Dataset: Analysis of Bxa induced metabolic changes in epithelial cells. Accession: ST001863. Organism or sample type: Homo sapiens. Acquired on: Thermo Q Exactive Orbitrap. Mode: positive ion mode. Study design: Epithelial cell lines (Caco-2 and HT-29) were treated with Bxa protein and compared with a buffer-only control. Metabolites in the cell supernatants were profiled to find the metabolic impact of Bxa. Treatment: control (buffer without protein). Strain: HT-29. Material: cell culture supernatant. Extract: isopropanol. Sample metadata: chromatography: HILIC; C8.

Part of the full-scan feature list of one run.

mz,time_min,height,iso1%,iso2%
184.985,5.40,4.6e4,-,-
204.087,5.40,4.5e4,-,-
98.512,5.40,3.7e4,-,-
149.940,5.40,3.3e4,-,-
139.988,5.40,3.2e4,-,-
139.963,5.40,2.8e4,-,-
154.990,5.40,2.8e4,-,-
140.962,5.40,2.7e4,-,-
97.969,5.40,2.6e4,-,-
200.972,5.40,2.3e4,-,-
213.960,5.40,2.2e4,-,-
515.170,5.41,2.2e4,-,-
393.118,5.41,2.2e4,-,-
245.074,5.42,8.8e4,-,-
205.062,5.42,3.6e4,-,-
205.061,5.42,1.9e4,-,-
245.948,5.42,4.7e4,-,-
277.118,5.42,4.7e4,-,-
450.009,5.42,1.9e4,-,-
144.009,5.42,1.9e4,-,-
550.629,5.43,5.3e4,-,-
205.062,5.44,4.7e4,-,-
283.011,5.45,4.7e4,-,-
272.982,5.45,4.3e4,-,-
477.359,5.45,2.8e4,-,-
312.130,5.46,1.0e5,15,-
527.403,5.46,6.7e4,67,-
183.086,5.46,2.4e4,-,-
395.133,5.46,2.0e4,-,-
189.094,5.47,1.8e5,-,-
334.112,5.47,3.5e4,-,-
426.159,5.48,2.3e4,-,-
155.054,5.49,4.7e4,-,-
470.351,5.49,2.8e4,-,-
204.087,5.50,6.7e4,-,-
454.184,5.50,7.0e4,36,-
451.158,5.50,2.1e4,-,-
112.050,5.51,4.5e4,-,-
221.042,5.51,3.4e4,-,-
293.113,5.51,2.3e4,-,-
248.064,5.51,1.8e5,9,-
387.148,5.51,4.4e4,-,-
320.986,5.51,2.0e4,-,-
204.087,5.53,8.7e4,7,-
267.155,5.53,3.9e4,-,-
186.076,5.53,3.5e4,-,-
513.387,5.53,2.9e4,74,-
380.165,5.54,1.1e5,28,-
463.343,5.54,7.1e4,55,-
222.097,5.54,6.0e4,9,-
205.074,5.54,3.7e4,-,-
327.202,5.54,3.7e4,-,-
131.930,5.55,2.6e4,-,-
204.087,5.56,7.8e4,-,-
420.200,5.57,8.4e4,26,-
392.316,5.57,5.3e4,-,-
652.515,5.57,4.3e4,53,-
502.348,5.57,2.6e4,45,-
349.184,5.57,2.3e4,-,-
276.108,5.57,2.2e4,-,-
238.059,5.58,1.1e5,-,-
353.084,5.58,8.3e4,13,-
280.044,5.58,5.4e4,-,-
296.046,5.58,4.8e4,-,-
245.161,5.59,5.0e4,-,-
155.081,5.59,4.5e4,-,-
768.554,5.59,2.1e4,48,-
446.296,5.59,2.1e4,-,-
421.181,5.59,1.1e5,14,-
394.180,5.59,6.7e4,27,-
404.164,5.59,6.3e4,16,-
206.111,5.59,3.3e4,-,-
443.175,5.59,3.2e4,19,-
479.140,5.59,2.9e4,-,-
223.082,5.60,3.7e4,-,-
298.090,5.60,2.4e4,-,-
136.062,5.61,1.6e5,5,-
326.378,5.61,8.8e4,21,-
236.939,5.61,2.0e4,-,-
242.284,5.61,4.7e4,20,-
549.416,5.62,7.4e4,56,-
641.243,5.62,1.9e4,-,-
367.238,5.63,1.7e5,26,-
346.180,5.63,3.6e4,29,-
402.243,5.65,2.0e5,30,6
486.111,5.65,4.2e4,19,-
492.364,5.65,2.2e4,48,-
298.347,5.65,1.2e5,21,-
335.095,5.65,8.4e4,12,-
360.363,5.65,3.4e4,-,-
368.259,5.66,1.2e5,28,-
313.105,5.66,1.9e4,-,-
295.094,5.68,1.6e5,15,-
316.285,5.68,5.6e4,20,-
356.093,5.68,4.3e4,13,-
250.178,5.68,3.7e4,16,-
277.090,5.68,1.6e5,8,3
535.401,5.68,2.5e4,61,-
413.142,5.68,2.2e4,18,-
485.858,5.68,2.2e4,-,-
205.062,5.69,3.1e4,-,-
267.098,5.69,2.5e4,-,-
172.956,5.69,1.0e5,-,-
89.507,5.69,5.4e4,-,-
131.930,5.69,4.3e4,-,-
174.953,5.69,3.2e4,-,-
140.962,5.69,2.1e4,-,-
154.990,5.69,1.9e4,-,-
332.331,5.70,1.5e5,25,4
272.295,5.70,1.1e5,17,-
485.356,5.70,4.2e4,17,-
420.348,5.70,3.1e4,29,-
260.165,5.71,2.4e4,-,-
182.985,5.72,1.1e5,-,-
272.982,5.72,5.2e4,-,-
262.970,5.72,2.0e4,-,-
229.975,5.72,1.9e5,6,7
113.964,5.72,9.4e4,-,-
260.973,5.72,8.7e4,-,-
203.053,5.72,8.0e4,-,-
271.001,5.72,6.8e4,-,-
159.969,5.72,5.4e4,-,-
302.124,5.72,5.3e4,17,-
270.316,5.72,5.1e4,23,-
184.986,5.72,4.3e4,-,-
139.988,5.72,2.7e4,-,-
494.812,5.72,2.2e4,-,-
303.884,5.72,2.2e4,-,-
328.892,5.72,1.9e4,-,-
334.311,5.73,3.2e4,23,-
374.327,5.73,3.1e4,-,-
192.052,5.73,2.4e4,-,-
214.034,5.73,2.1e4,-,-
316.310,5.74,2.4e4,-,-
392.316,5.74,6.3e4,33,-
245.267,5.74,3.9e4,-,-
304.300,5.75,1.1e5,26,-
375.066,5.75,4.7e4,-,-
289.080,5.75,3.7e4,15,-
590.313,5.75,2.1e4,41,-
571.430,5.76,5.0e4,61,-
687.216,5.76,5.1e4,37,-
288.280,5.77,4.2e4,-,-
394.299,5.77,3.7e4,23,-
186.222,5.77,2.6e4,-,-
313.012,5.77,2.8e4,-,-
404.172,5.77,2.5e4,-,-
354.243,5.78,6.1e4,22,-
344.122,5.78,2.4e4,-,-
299.162,5.78,1.7e5,13,-
321.144,5.78,8.5e4,14,-
266.173,5.78,2.9e4,-,-
346.180,5.78,1.9e4,-,-
84.044,5.79,1.5e5,-,-
366.267,5.80,7.6e4,-,-
316.332,5.80,2.6e4,-,-
288.280,5.80,5.9e4,-,-
426.082,5.82,2.5e4,-,-
368.425,5.82,1.1e5,27,-
280.091,5.83,6.6e4,-,-
314.306,5.83,2.7e4,19,-
557.414,5.83,2.0e4,64,-
316.310,5.84,2.3e4,-,-
260.165,5.84,2.5e4,-,-
158.027,5.85,1.0e5,-,-
163.133,5.85,7.8e4,-,-
286.274,5.86,7.4e4,-,-
507.369,5.86,3.0e4,49,-
225.139,5.86,2.3e4,-,-
72.072,5.86,2.3e4,-,-
393.210,5.86,2.0e4,-,-
388.255,5.86,1.5e5,17,-
146.980,5.86,8.0e4,-,-
340.394,5.86,2.3e4,-,-
360.348,5.88,3.7e4,-,-
140.082,5.88,3.1e4,-,-
269.021,5.88,2.5e4,-,-
290.296,5.88,1.8e5,-,-
258.279,5.88,7.6e4,18,-
540.317,5.88,4.5e4,34,-
236.165,5.89,1.9e5,15,-
174.014,5.89,1.2e5,-,-
593.443,5.89,4.6e4,71,-
375.919,5.89,2.5e4,-,-
158.027,5.90,1.0e5,-,-
146.980,5.90,1.7e5,-,-
235.079,5.90,1.3e5,-,-
303.057,5.90,1.0e5,-,-
246.095,5.90,9.5e4,-,-
360.196,5.90,9.1e4,24,-
325.039,5.90,8.6e4,-,-
476.063,5.90,2.3e4,-,-
280.191,5.91,7.0e4,-,-
304.285,5.91,6.9e4,19,-
225.160,5.91,3.8e4,-,-
316.312,5.91,1.9e4,-,-
158.027,5.92,9.0e4,-,-
388.158,5.92,4.3e4,25,-
312.363,5.92,3.1e4,30,-
184.072,5.92,2.2e4,-,-
170.092,5.92,8.6e4,8,-
307.111,5.92,2.3e4,-,-
170.081,5.93,9.2e4,-,-
324.138,5.93,4.9e4,17,-
200.237,5.93,3.1e4,-,-
141.959,5.93,1.8e5,-,-
272.295,5.93,9.8e4,-,-
121.966,5.93,9.8e4,-,-
494.812,5.93,9.1e4,-,-
213.139,5.93,6.9e4,-,-
303.884,5.93,6.5e4,-,-
113.964,5.93,5.0e4,-,-
471.796,5.93,3.7e4,-,-
172.956,5.93,3.3e4,-,-
159.969,5.93,3.3e4,-,-
139.988,5.93,3.1e4,-,-
408.788,5.93,3.0e4,-,-
536.823,5.93,2.7e4,-,-
195.036,5.93,2.6e4,-,-
324.955,5.93,2.2e4,-,-
492.817,5.93,1.9e4,-,-
278.175,5.94,2.0e4,-,-
326.212,5.94,1.5e5,22,-
273.160,5.94,4.5e4,-,-
430.390,5.94,3.0e4,26,-
130.159,5.95,1.8e5,-,-
170.081,5.95,1.0e5,-,-
458.883,5.95,2.8e4,-,-
288.302,5.96,2.9e4,-,-
286.177,5.96,2.2e4,-,-
186.222,5.96,2.7e4,-,-
230.248,5.97,1.4e5,14,-
288.124,5.97,5.7e4,20,-
456.885,5.97,3.0e4,-,-
553.266,5.97,2.1e4,-,-
284.020,5.97,1.9e4,-,-
277.090,5.97,1.8e5,11,-
284.332,5.97,1.4e5,20,-
182.081,5.97,2.7e4,-,-
306.002,5.97,2.6e4,-,-
262.038,5.98,1.9e5,9,-
182.985,5.98,7.0e4,-,-
113.964,5.98,5.1e4,-,-
402.358,5.98,2.7e4,24,-
332.316,5.99,1.2e5,18,-
170.081,5.99,9.2e4,-,-
112.051,5.99,3.6e4,-,-
316.310,5.99,2.9e4,-,-
383.197,5.99,2.9e4,23,-
529.383,5.99,2.9e4,41,-
138.066,6.00,1.7e5,6,-
316.332,6.01,2.2e4,-,-
260.009,6.01,1.6e5,9,39
220.069,6.01,1.6e5,10,-
339.207,6.01,9.6e4,24,-
266.075,6.01,5.3e4,8,-
615.456,6.01,5.0e4,73,-
370.041,6.01,4.0e4,15,45
506.208,6.01,3.3e4,26,-
551.017,6.01,3.1e4,-,-
302.269,6.01,2.9e4,-,-
219.001,6.01,2.7e4,-,-
96.056,6.01,2.1e4,-,-
121.966,6.02,1.9e5,-,-
138.066,6.02,1.8e5,6,-
199.085,6.02,1.3e5,7,-
288.120,6.02,8.4e4,-,-
310.101,6.02,5.0e4,11,-
395.168,6.02,2.5e4,-,-
533.298,6.03,2.6e4,30,-
184.986,6.03,4.2e4,-,-
138.066,6.04,1.6e5,-,-
123.964,6.04,8.3e4,-,-
336.218,6.04,5.3e4,20,-
208.170,6.05,3.0e4,-,-
288.299,6.05,6.8e4,18,-
288.282,6.05,6.7e4,-,-
198.083,6.05,5.8e4,-,-
290.296,6.06,1.4e5,5,-
288.280,6.06,6.9e4,-,-
288.300,6.06,6.7e4,-,-
288.304,6.06,2.6e4,-,-
471.796,6.07,8.3e4,-,-
453.786,6.07,5.7e4,-,-
492.817,6.07,4.3e4,-,-
299.890,6.07,4.1e4,-,-
536.823,6.07,2.8e4,-,-
188.152,6.07,2.5e4,-,-
570.713,6.07,2.1e4,-,-
221.096,6.07,1.4e5,8,5
381.080,6.08,3.3e4,21,-
516.131,6.08,2.8e4,-,-
221.046,6.09,2.6e4,-,-
202.180,6.09,6.4e4,-,-
426.213,6.09,6.2e4,25,-
174.185,6.09,4.1e4,14,-
601.440,6.09,2.0e4,-,-
222.149,6.09,1.9e4,-,-
307.111,6.09,1.9e4,-,-
312.196,6.10,5.0e4,18,-
186.981,6.10,2.1e4,-,-
486.307,6.10,1.9e4,33,-
360.150,6.11,5.5e4,-,-
303.884,6.11,1.7e5,-,-
471.796,6.11,7.7e4,-,-
453.786,6.11,4.2e4,-,-
139.988,6.11,3.5e4,-,-
293.855,6.11,1.9e4,-,-
170.081,6.12,8.9e4,-,-
228.269,6.12,8.1e4,16,-
203.139,6.12,3.1e4,-,-
325.113,6.13,2.8e4,-,-
353.104,6.13,2.7e4,-,-
592.197,6.13,2.6e4,22,-
432.281,6.13,1.6e5,20,-
637.469,6.13,5.0e4,80,-
225.160,6.13,3.8e4,-,-
425.178,6.13,2.2e4,-,-
228.098,6.14,1.4e5,8,-
355.123,6.14,7.8e4,-,-
160.043,6.14,7.6e4,-,-
353.130,6.14,3.2e4,16,-
437.236,6.14,2.3e4,-,-
558.307,6.14,4.6e4,-,-
485.200,6.14,3.8e4,19,-
296.186,6.14,1.9e4,-,-
265.112,6.15,4.0e4,15,-
341.223,6.15,2.8e4,-,-
126.066,6.15,2.3e4,-,-
258.109,6.16,4.0e4,-,-
727.208,6.17,2.2e4,49,-
159.092,6.17,9.6e4,14,-
187.144,6.18,2.4e4,-,-
544.078,6.18,2.0e4,-,-
303.884,6.19,1.0e5,-,-
140.962,6.19,4.6e4,-,-
186.956,6.19,2.4e4,-,-
452.034,6.19,1.9e4,-,-
159.092,6.19,1.2e5,11,-
158.961,6.19,3.4e4,-,-
148.004,6.19,2.2e4,-,-
86.060,6.19,1.9e4,-,-
494.812,6.20,8.1e4,14,-
447.055,6.20,4.8e4,-,-
522.096,6.20,2.9e4,-,-
623.453,6.20,2.0e4,77,-
150.058,6.21,4.2e4,-,-
318.149,6.21,3.8e4,26,-
169.986,6.21,3.9e4,-,-
275.110,6.21,2.3e4,-,-
105.954,6.22,3.3e4,-,-
458.883,6.22,3.2e4,-,-
233.915,6.22,3.1e4,-,-
353.105,6.22,3.0e4,-,-
367.202,6.22,1.9e4,-,-
123.964,6.22,1.8e5,-,-
369.384,6.22,7.7e4,21,-
235.913,6.22,3.8e4,-,-
327.207,6.23,5.6e4,22,-
139.988,6.23,3.7e4,-,-
97.969,6.23,2.0e4,-,-
127.073,6.23,1.9e4,-,-
182.985,6.23,2.0e5,-,-
113.964,6.23,1.2e5,-,-
159.969,6.23,8.7e4,-,-
103.956,6.23,7.8e4,-,-
287.889,6.23,7.0e4,-,-
172.956,6.23,6.7e4,-,-
89.507,6.23,4.9e4,-,-
456.885,6.23,3.6e4,-,-
363.046,6.23,2.9e4,-,-
131.930,6.23,2.6e4,-,-
139.963,6.23,2.2e4,-,-
174.953,6.23,2.1e4,-,-
213.960,6.23,2.0e4,-,-
407.036,6.23,1.9e4,-,-
659.482,6.24,5.2e4,77,-
187.999,6.24,4.8e4,-,-
357.968,6.24,3.8e4,-,-
189.997,6.24,2.2e4,-,-
398.994,6.25,4.0e4,-,-
359.966,6.25,1.9e4,-,-
235.079,6.26,2.4e4,-,-
249.135,6.26,4.7e4,-,-
303.884,6.27,1.2e5,-,-
494.812,6.27,9.4e4,-,-
126.066,6.27,6.1e4,-,-
264.096,6.27,3.9e4,-,-
265.082,6.27,3.0e4,-,-
205.068,6.28,1.6e5,8,-
369.218,6.29,1.9e4,37,-
221.092,6.29,8.6e4,12,-
259.202,6.30,4.1e4,-,-
423.064,6.30,2.7e4,-,-
204.065,6.30,2.3e4,-,-
250.178,6.31,5.2e4,-,-
330.166,6.31,4.0e4,17,-
383.116,6.31,3.9e4,-,-
112.050,6.31,2.8e4,-,-
134.032,6.31,3.3e4,-,-
